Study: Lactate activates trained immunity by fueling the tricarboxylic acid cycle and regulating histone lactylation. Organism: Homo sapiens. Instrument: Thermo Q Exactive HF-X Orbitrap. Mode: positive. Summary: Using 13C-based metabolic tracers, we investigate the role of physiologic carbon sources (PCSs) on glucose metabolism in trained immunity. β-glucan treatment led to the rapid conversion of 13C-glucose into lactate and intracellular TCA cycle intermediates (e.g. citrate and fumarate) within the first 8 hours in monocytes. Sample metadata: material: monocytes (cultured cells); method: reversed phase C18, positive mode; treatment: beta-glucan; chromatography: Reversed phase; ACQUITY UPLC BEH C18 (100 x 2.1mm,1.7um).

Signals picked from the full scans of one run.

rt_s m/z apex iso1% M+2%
460 1045.2049 8.6e3 - -
460 892.3120 6.6e3 - -
460 969.8136 9.3e3 - -
460 893.9801 6.3e3 - -
461 910.4841 6.3e3 111 -
461 650.3118 1.1e4 - -
461 1048.0589 1.1e4 - -
461 941.0847 9.2e3 - -
461 970.4811 8.8e3 - -
461 828.9618 7.5e3 82 -
461 835.7825 7.0e3 - -
461 807.9174 6.5e3 - -
461 901.7320 6.2e3 - -
462 698.3607 4.1e4 70 -
462 804.9461 2.6e4 157 -
462 970.1472 1.7e4 - -
462 836.7783 1.6e4 53 -
462 966.0675 8.8e3 - -
462 905.7342 7.5e3 - -
462 965.9986 6.9e3 59 -
462 858.7604 5.4e4 44 15
462 805.1965 4.1e4 58 -
462 652.4449 2.0e4 44 -
462 654.5000 1.2e4 - -
462 666.4610 8.2e3 - -
462 808.1683 7.5e3 - -
462 970.8164 6.7e3 - -
462 857.7638 2.5e4 - -
462 829.5727 7.8e3 - -
463 710.4595 2.6e4 41 -
463 1003.5053 1.1e4 - -
463 943.1516 7.0e3 - -
464 1002.8385 9.6e3 118 -
464 972.0637 6.8e3 - -
464 778.2661 7.5e3 - -
464 1003.8394 7.2e3 - -
464 895.1594 6.5e3 - -
464 944.3503 6.4e3 - -
465 733.8797 9.9e3 96 -
465 904.4655 6.4e3 - -
465 760.2611 6.1e3 - -
465 921.0353 9.2e4 100 -
465 881.4800 1.1e4 - -
465 1045.3143 1.0e4 48 -
466 882.1463 1.5e4 - -
466 829.8221 1.3e4 - -
466 769.5567 1.9e4 - -
466 932.0264 1.0e4 81 -
466 948.5096 9.8e3 - -
466 940.9844 9.3e3 - -
466 814.4184 9.3e3 - -
466 893.9800 9.1e3 - -
466 706.3557 6.4e3 - -
467 881.8135 1.9e4 - -
467 1047.5028 1.2e4 - -
467 994.9558 7.3e3 - -
467 654.3378 4.1e4 35 -
467 882.4801 1.2e4 - -
467 910.8115 8.0e3 - -
468 794.3808 1.7e4 107 -
468 795.1311 1.3e4 - -
468 826.5584 6.6e3 - -
468 814.5355 1.1e4 - -
468 746.0013 7.6e3 - -
468 957.0609 7.1e3 120 -
468 972.0640 6.3e3 - -
468 786.1450 1.9e4 147 -
468 794.5605 1.8e4 - -
468 794.1295 1.5e4 116 -
468 948.2238 1.1e4 - -
468 778.5531 8.5e3 - -
468 994.8435 7.4e3 - -
468 1036.1934 6.2e3 - -
469 792.5536 1.4e5 - -
469 780.9006 1.3e5 61 -
469 836.5426 9.8e4 53 -
469 780.6500 9.2e4 129 -
469 768.5532 4.0e4 - -
469 776.5588 3.5e4 - -
469 786.3958 3.0e4 67 -
469 812.5426 2.9e4 - -
469 1047.8611 2.8e4 163 -
469 889.4843 1.4e4 - -
469 948.0801 1.3e4 - -
469 908.3129 1.1e4 - -
469 942.3518 1.1e4 - -
469 834.5277 1.1e4 - -
469 788.5432 9.9e3 55 -
469 790.3884 9.6e3 52 -
469 834.2200 9.0e3 - -
469 766.5358 8.8e3 - -
469 889.6506 8.0e3 - -
469 790.6384 7.1e3 - -
469 931.9982 9.3e3 - -
469 1045.4280 9.0e3 - -
469 839.5615 7.3e3 - -
469 944.4941 6.8e3 - -
469 910.8214 6.8e3 84 -
469 666.3616 6.7e3 - -
469 795.6297 6.7e3 - -
469 770.5591 6.2e3 - -
470 892.3135 9.0e3 - -
470 991.4947 6.2e3 - -
470 746.4687 7.1e3 - -
471 764.2701 1.1e4 - -
471 833.2171 1.1e4 - -
471 646.2988 8.6e3 - -
471 940.7823 6.3e3 - -
471 652.3457 1.4e4 - -
471 833.9692 1.1e4 - -
471 829.4451 7.6e3 - -
471 669.2884 7.5e3 - -
471 671.3384 7.3e3 - -
472 769.1504 6.2e3 - -
473 711.0519 1.9e4 120 -
473 833.4681 1.7e4 - -
473 670.3345 1.5e4 - -
473 658.2881 1.4e4 44 36
473 910.8082 9.0e3 - -
473 762.3907 6.5e3 - -
473 790.9012 4.2e4 108 -
473 833.7185 1.6e4 - -
473 651.2772 1.4e4 54 -
473 649.3542 1.2e4 - -
473 801.8917 1.1e4 63 -
473 1040.1547 8.5e3 - -
473 1045.3163 8.0e3 - -
473 690.3591 7.4e3 - -
473 1045.5373 7.4e3 128 -
473 942.2082 7.2e3 - -
473 1030.8963 6.4e3 - -
473 965.9982 6.2e3 125 -
473 829.5740 6.2e3 - -
474 932.2485 6.4e3 - -
475 1017.7377 6.6e3 - -
475 786.4360 5.8e4 57 17
475 686.4619 5.7e4 47 11
475 789.4182 3.5e4 43 -
475 648.3509 3.3e4 - -
475 772.4202 2.1e4 55 25
475 1013.6037 1.0e4 117 -
475 763.9835 9.1e3 - -
475 764.5547 8.4e3 - -
475 809.3143 7.1e3 - -
475 646.3365 6.6e3 - -
476 861.7384 1.3e4 - -
476 644.4518 1.2e4 49 -
476 757.3915 8.6e3 - -
476 861.4877 7.4e3 152 -
476 746.2182 6.4e3 - -
476 672.4471 5.5e4 46 12
476 716.4188 1.0e4 - -
476 821.4447 9.5e3 - -
476 867.3709 9.1e3 - -
477 846.4416 9.5e4 59 18
477 791.4340 5.7e4 38 16
477 815.4346 5.0e4 56 14
477 813.4186 3.1e4 64 -
477 765.4177 1.0e4 - -
477 845.4803 9.6e3 - -
477 743.3770 8.4e3 - -
477 650.3696 7.2e3 - -
477 748.4384 6.8e3 - -
477 831.1248 6.7e3 - -
477 781.4493 5.3e4 47 10
477 682.9111 1.2e4 - -
477 940.0703 1.0e4 - -
477 767.4343 9.9e3 - -
477 691.2697 9.8e3 - -
477 758.3955 8.8e3 - -
477 768.4373 8.3e3 - -
477 706.3196 8.3e3 - -
477 893.8128 8.0e3 - -
477 813.8732 6.9e3 - -
477 808.5121 6.7e3 - -
478 658.4678 6.5e4 42 10
478 994.7324 8.2e3 - -
478 818.4541 7.1e3 - -
478 681.9082 3.7e4 73 -
478 658.3710 1.2e4 - -
478 773.3874 8.5e3 - -
478 887.3065 7.3e3 - -
478 640.3103 6.6e3 - -
478 793.5569 7.0e4 - -
478 855.4709 5.1e4 61 -
478 855.2211 3.1e4 149 -
478 761.8419 2.8e4 - -
478 889.3166 2.5e4 - -
478 828.4584 1.8e4 - -
478 749.4233 1.6e4 - -
478 778.4102 9.2e3 - -
478 672.3521 8.3e3 - -
478 913.3229 7.4e3 - -
478 1047.6148 7.0e3 - -
478 651.5348 6.7e3 - -
479 658.1705 1.1e4 - -
479 829.9470 8.6e3 - -
479 890.9802 8.6e3 - -
479 761.5561 7.4e3 - -
479 766.3721 6.7e3 - -
479 948.3673 6.3e3 - -
479 836.4411 9.9e3 - -
479 941.9229 8.2e3 - -
479 818.7051 7.5e3 - -
479 761.1088 6.7e3 104 -
480 690.3244 2.4e4 40 -
480 891.6481 2.1e4 - -
480 836.1904 1.0e4 91 -
480 907.1138 8.2e3 - -
480 833.4496 8.1e3 - -
480 778.8397 7.6e3 - -
480 662.5668 6.4e3 - -
480 948.5105 8.2e3 - -
480 648.2935 8.2e3 - -
480 894.1480 7.9e3 - -
481 829.4466 1.2e4 94 -
481 994.1298 7.5e3 65 -
481 848.6168 7.5e3 - -
481 944.3505 6.3e3 - -
481 650.3105 1.5e5 34 6
481 827.7056 1.5e4 124 -
481 790.3720 1.2e4 47 -
481 823.9650 1.1e4 - -
481 835.9400 1.0e4 56 -
481 1045.3107 6.1e3 - -
482 891.4812 3.3e4 - -
482 827.9566 2.5e4 - -
482 856.2248 1.7e4 - -
482 854.9735 1.5e4 - -
482 889.6506 1.2e4 - -
482 854.2217 1.2e4 - -
482 893.9800 9.6e3 - -
482 764.1271 9.4e3 - -
482 997.1489 8.3e3 - -
482 939.7820 7.7e3 - -
482 672.2924 7.5e3 - -
482 821.9578 7.5e3 - -
482 658.5717 7.3e3 - -
482 996.7484 7.2e3 - -
482 795.5723 6.6e3 - -
482 820.6215 6.3e3 - -
482 711.1989 6.1e3 - -
482 891.9811 1.3e4 - -
482 686.3294 9.9e3 - -
482 778.5529 9.4e3 - -
482 746.4687 8.0e3 - -
482 653.2403 7.7e3 61 -
482 707.2882 7.4e3 - -
482 760.5484 6.2e3 - -
483 762.2715 1.6e4 - -
483 895.6610 9.9e3 - -
483 831.2919 6.5e3 - -
483 882.9618 1.7e5 103 -
483 652.3014 4.6e4 35 -
483 893.9524 3.2e4 97 -
483 674.2823 1.6e4 - -
483 856.4775 1.5e4 - -
483 838.4370 1.0e4 86 -
483 922.0248 8.3e3 - -
483 892.3133 8.3e3 - -
483 708.3351 8.0e3 - -
483 814.5577 7.4e3 - -
484 918.4807 4.5e4 108 -
484 854.7231 2.1e4 - -
484 883.7425 1.6e4 - -
484 929.4709 1.0e4 92 -
484 892.1474 8.2e3 - -
484 919.7511 1.3e4 - -
484 746.3014 8.4e3 - -
484 764.5549 7.8e3 - -
484 984.5051 7.4e3 - -
484 658.2391 6.7e3 - -
484 942.4951 6.4e3 - -
484 875.4642 6.3e3 - -
485 850.4810 1.4e5 67 -
485 891.3141 2.3e4 75 -
485 654.2999 2.3e4 - -
485 646.3363 1.4e4 41 -
485 924.2523 1.0e4 - -
485 814.4206 8.9e3 - -
485 924.0019 8.7e3 - -
485 947.9371 8.7e3 - -
485 750.5411 6.2e3 - -
485 640.3224 8.2e4 57 13
485 888.8155 5.5e4 - -
485 920.2522 2.6e4 58 -
485 920.5043 2.2e4 - -
485 854.4724 1.8e4 - -
485 925.4977 1.7e4 61 -
485 889.4842 1.5e4 - -
485 925.7479 1.1e4 65 -
485 884.2453 1.1e4 - -
485 908.1457 1.0e4 - -
485 766.5368 9.5e3 57 -
485 1023.0552 9.2e3 - -
485 856.7279 8.4e3 - -
485 1021.8957 7.9e3 - -
485 784.5842 7.9e3 - -
485 1023.5273 6.6e3 - -
485 664.3827 6.4e3 - -
485 948.3663 6.3e3 - -
486 995.5364 1.0e4 - -
486 1008.2849 8.4e3 - -
486 761.5557 8.8e3 - -
486 777.5618 1.8e4 - -
486 746.3852 1.3e4 - -
486 995.7876 1.2e4 - -
486 829.6962 1.2e4 - -
486 996.9502 1.1e4 - -
486 829.8221 9.8e3 - -
486 655.3032 9.1e3 - -
486 765.9204 9.1e3 - -
486 924.5032 9.0e3 - -
486 730.2182 8.9e3 - -
486 765.6699 8.7e3 - -
487 920.0030 2.3e4 38 -
487 761.6987 1.9e4 - -
487 883.9937 1.6e4 78 -
487 953.9982 1.4e4 115 -
487 1031.5916 1.2e4 65 -
487 851.9847 1.2e4 - -
487 882.7441 1.1e4 - -
487 931.9967 8.8e3 - -
487 810.5281 8.1e3 - -
487 663.4537 8.0e3 - -
487 645.2405 6.9e3 - -
487 1020.2249 3.2e4 199 -
487 883.4931 9.4e3 - -
487 907.9783 8.3e3 - -
487 680.9872 7.1e3 - -
487 912.5339 6.8e3 - -
488 830.9585 1.1e4 - -
488 848.6168 6.3e3 - -
488 650.3755 1.2e4 - -
488 851.3975 1.2e4 81 -
488 790.6883 9.6e3 - -
488 700.1273 8.1e3 - -
488 1023.1156 7.8e3 - -
488 996.0369 7.1e3 - -
488 883.2466 6.6e3 - -
489 690.3608 1.8e4 46 -
489 882.9942 9.8e3 - -
489 703.1999 7.1e3 - -
489 893.9804 9.5e3 - -
489 648.3147 8.4e3 - -
489 852.2358 8.1e3 - -
489 712.3435 7.6e3 - -
489 879.0032 1.3e5 69 -
489 879.2540 1.3e5 11 -
489 878.7526 6.6e4 - -
489 888.6483 5.4e4 - -
489 652.3263 3.0e4 32 -
489 756.5964 2.0e4 - -
489 813.5461 1.5e4 - -
489 764.4140 1.1e4 - -
489 1015.9938 9.6e3 - -
489 908.4794 9.5e3 - -
489 971.4980 8.3e3 - -
489 813.4176 8.1e3 - -
489 971.6780 8.0e3 - -
489 648.4256 6.3e3 - -
490 888.3139 1.6e4 - -
490 952.6042 1.0e4 - -
490 910.9896 9.8e3 - -
490 790.4373 9.4e3 - -
490 996.7498 8.8e3 - -
490 764.1273 7.9e3 - -
490 666.8640 7.8e3 - -
490 1016.2314 6.5e3 - -
490 744.5527 6.3e3 - -
490 912.2648 8.7e3 - -
490 942.0660 7.7e3 - -
491 911.0160 9.1e3 - -
491 1024.2914 8.6e3 - -
491 826.5587 7.0e3 - -
491 700.3789 6.6e3 - -
491 741.0672 4.7e4 128 -
491 880.0062 2.4e4 - -
491 891.1471 1.7e4 - -
491 972.0787 1.1e4 - -
491 892.4812 1.0e4 - -
491 887.3069 9.1e3 - -
491 748.3931 9.0e3 99 -
491 1024.0612 7.1e3 - -
491 888.9826 4.9e4 - -
491 1007.9898 8.4e3 - -
491 1044.0037 7.4e3 - -
492 910.4897 9.3e3 - -
492 994.2698 8.1e3 - -
492 971.8792 1.3e4 - -
492 814.1464 1.2e4 - -
492 959.1608 9.1e3 - -
492 1022.9994 8.6e3 - -
492 1017.0552 8.5e3 - -
492 952.0443 8.3e3 259 -
492 831.2932 6.2e3 - -
493 879.7555 5.4e4 - -
493 761.9851 2.6e4 - -
493 757.3546 1.2e4 - -
493 1018.9932 1.2e4 - -
